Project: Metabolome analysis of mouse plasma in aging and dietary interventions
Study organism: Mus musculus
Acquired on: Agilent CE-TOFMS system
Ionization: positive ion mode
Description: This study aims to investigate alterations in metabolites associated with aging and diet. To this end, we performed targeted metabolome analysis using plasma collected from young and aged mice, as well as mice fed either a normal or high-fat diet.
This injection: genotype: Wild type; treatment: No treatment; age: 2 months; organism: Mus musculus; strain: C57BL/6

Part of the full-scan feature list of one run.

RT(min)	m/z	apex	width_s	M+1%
19.89	297.239	2.8e3	23	-
19.91	66.474	5.2e3	3	-
19.93	66.653	4.5e3	8	-
19.93	66.879	3.5e3	5	-
19.94	66.366	6.3e3	5	-
19.94	107.069	3.8e3	11	-
19.95	147.041	4.6e3	41	-
19.97	66.024	9.0e3	6	-
19.97	162.995	3.5e3	10	-
19.98	87.081	2.7e3	15	-
19.99	66.667	4.2e3	5	-
19.99	64.881	2.2e3	6	-
20.00	66.211	8.8e3	8	-
20.00	66.230	7.9e3	4	-
20.00	369.301	5.0e3	598	-
20.00	68.074	3.0e3	7	-
20.03	425.213	6.6e3	11	-
20.05	267.228	2.2e3	13	-
20.05	64.798	2.2e3	5	-
20.06	153.035	7.1e3	20	-
20.09	135.027	3.2e3	7	-
20.09	377.323	2.9e3	11	-
20.09	165.015	2.6e3	19	-
20.11	87.080	2.4e3	9	-
20.14	425.220	6.8e3	7	-
20.15	66.512	5.5e3	7	-
20.16	67.522	2.3e3	9	-
20.17	67.351	2.5e3	5	-
20.18	66.390	6.0e3	7	-
20.20	66.446	5.8e3	5	-
20.21	83.149	2.7e3	14	-
20.21	67.370	2.5e3	10	-
20.23	67.238	2.9e3	6	-
20.24	425.220	6.4e3	7	-
20.24	116.996	5.1e3	17	-
20.24	164.984	3.1e3	19	-
20.25	66.024	8.7e3	11	-
20.25	107.072	3.8e3	13	-
20.27	66.549	4.9e3	5	-
20.29	84.077	2.4e3	35	-
20.30	135.023	3.0e3	6	-
20.33	66.615	5.1e3	3	-
20.33	197.229	2.6e3	80	-
20.34	153.031	7.0e3	13	-
20.34	64.016	2.7e3	11	-
20.36	67.545	2.2e3	6	-
20.37	129.033	8.0e3	19	-
20.38	66.785	4.0e3	9	-
20.38	267.228	2.9e3	7	-
20.38	67.285	2.7e3	8	-
20.39	66.719	4.0e3	6	-
20.43	97.203	2.5e3	10	-
20.44	68.022	4.3e3	7	-
20.44	107.073	3.6e3	15	-
20.47	66.512	5.4e3	11	-
20.48	66.676	4.3e3	7	-
20.49	67.261	2.7e3	3	-
20.50	165.063	7.1e3	83	-
20.50	67.002	3.1e3	5	-
20.51	165.015	2.7e3	49	-
20.56	425.220	6.5e3	7	-
20.56	68.997	5.8e3	45	-
20.56	385.291	2.9e3	157	-
20.58	135.028	3.6e3	77	-
20.58	111.991	2.5e3	8	-
20.59	162.991	4.7e3	45	-
20.59	68.016	4.1e3	5	-
20.59	101.009	2.2e3	19	-
20.60	66.024	8.9e3	7	-
20.61	116.996	5.4e3	11	-
20.61	84.962	3.5e3	15	-
20.63	67.351	2.8e3	5	-
20.63	64.956	2.2e3	7	-
20.64	68.021	4.3e3	7	-
20.64	297.245	2.6e3	15	-
20.65	153.031	7.5e3	10	-
20.65	276.121	5.8e3	8	-
20.65	87.046	2.6e3	8	-
20.65	87.077	2.5e3	5	-
20.66	66.230	8.3e3	8	-
20.66	64.980	2.7e3	8	-
20.67	267.235	2.2e3	7	-
20.68	147.042	4.4e3	7	-
20.68	93.053	3.4e3	18	-
20.70	66.752	4.0e3	5	-
20.70	84.073	2.4e3	3	-
20.73	182.038	3.1e3	9	-
20.74	97.171	3.9e3	12	-
20.75	425.213	7.0e3	7	-
20.75	64.803	2.2e3	7	-
20.76	64.017	3.0e3	29	-
20.76	84.963	2.3e3	9	-
20.77	83.149	2.8e3	52	-
20.78	67.021	3.2e3	3	-
20.78	67.266	2.8e3	7	-
20.78	267.228	2.5e3	14	-
20.79	107.073	3.5e3	9	-
20.79	297.239	2.8e3	5	-
20.79	164.985	2.4e3	49	-
20.81	66.587	4.7e3	8	-
20.83	425.213	6.3e3	3	-
20.85	182.033	3.4e3	20	-
20.85	66.955	3.2e3	7	-
20.87	83.035	2.3e3	1558	-
20.90	84.959	2.5e3	10	-
20.91	68.998	6.1e3	23	-
20.93	66.230	8.2e3	6	-
20.95	67.026	3.4e3	13	-
20.96	182.038	2.8e3	8	-
20.98	84.962	2.8e3	3	-
20.99	153.031	7.3e3	19	-
21.00	93.050	4.2e3	42	-
21.01	107.072	3.9e3	6	-
21.01	67.162	3.6e3	4	-
21.01	67.418	2.5e3	5	-
21.03	129.029	7.2e3	21	-
21.03	267.234	2.5e3	11	-
21.06	165.063	6.2e3	29	-
21.06	101.009	2.3e3	16	-
21.07	107.069	4.1e3	27	-
21.08	66.992	3.2e3	7	-
21.09	97.203	3.1e3	5	-
21.11	67.219	3.0e3	5	-
21.13	425.213	6.8e3	4	-
21.13	66.343	6.6e3	9	-
21.15	66.230	8.1e3	3	-
21.15	129.033	7.2e3	43	-
21.15	107.073	4.0e3	7	-
21.15	67.012	3.2e3	3	-
21.15	297.239	2.9e3	27	-
21.16	68.017	4.0e3	6	-
21.19	425.213	6.6e3	9	-
21.20	165.059	6.5e3	7	-
21.20	68.997	5.5e3	50	-
21.20	64.016	2.7e3	11	-
21.20	67.437	2.4e3	7	-
21.21	66.719	4.2e3	6	-
21.23	107.069	4.0e3	9	-
21.23	182.038	3.0e3	7	-
21.24	153.031	7.3e3	5	-
21.24	116.996	5.6e3	19	-
21.24	67.455	2.4e3	5	-
21.26	66.550	5.0e3	6	-
21.26	377.330	3.2e3	214	-
21.26	66.955	3.1e3	5	-
21.28	125.039	3.1e3	66	-
21.28	267.228	2.4e3	19	-
21.31	73.064	6.5e3	233	-
21.31	66.408	5.9e3	9	-
21.31	64.020	2.8e3	5	-
21.31	67.493	2.3e3	5	-
21.34	75.079	5.1e3	7	-
21.34	97.216	2.5e3	10	-
21.34	84.077	2.4e3	59	-
21.35	68.021	4.3e3	18	-
21.35	107.073	3.4e3	5	-
21.36	182.033	3.2e3	5	-
21.37	67.219	3.0e3	6	-
21.38	165.063	6.3e3	15	-
21.38	162.995	4.8e3	12	-
21.39	93.020	7.5e3	1667	-
21.39	162.991	5.7e3	40	-
21.39	135.023	3.6e3	9	-
21.39	84.962	3.3e3	39	-
21.39	195.025	2.2e3	113	-
21.40	66.230	8.2e3	9	-
21.40	101.009	2.3e3	19	-
21.41	182.038	2.9e3	7	-
21.43	97.172	6.6e3	209	-
21.43	83.149	3.0e3	18	-
21.44	129.029	7.2e3	8	-
21.44	66.705	4.2e3	4	-
21.44	297.245	3.0e3	23	-
21.44	67.361	2.6e3	8	-
21.46	66.024	8.8e3	8	-
21.46	67.200	3.1e3	10	-
21.47	64.018	3.0e3	14	-
21.48	153.035	6.3e3	3	-
21.48	64.984	2.8e3	3	-
21.49	66.521	5.1e3	3	-
21.50	67.026	3.4e3	7	-
21.53	67.513	2.2e3	7	-
21.54	297.239	2.8e3	9	-
21.55	135.024	3.2e3	4	-
21.55	267.234	2.5e3	17	-
21.57	67.418	2.4e3	6	-
21.57	87.077	2.3e3	8	-
21.58	66.837	3.7e3	7	-
21.58	182.033	3.4e3	9	-
21.59	64.826	2.2e3	5	-
21.60	165.063	6.1e3	17	-
21.61	67.484	2.4e3	4	-
21.61	64.771	2.2e3	5	-
21.65	197.224	2.2e3	10	-
21.67	66.898	3.4e3	11	-
21.67	182.038	3.2e3	16	-
21.68	457.353	3.0e3	57	-
21.68	97.211	2.6e3	11	-
21.69	116.986	4.5e3	6	-
21.70	153.031	7.7e3	27	-
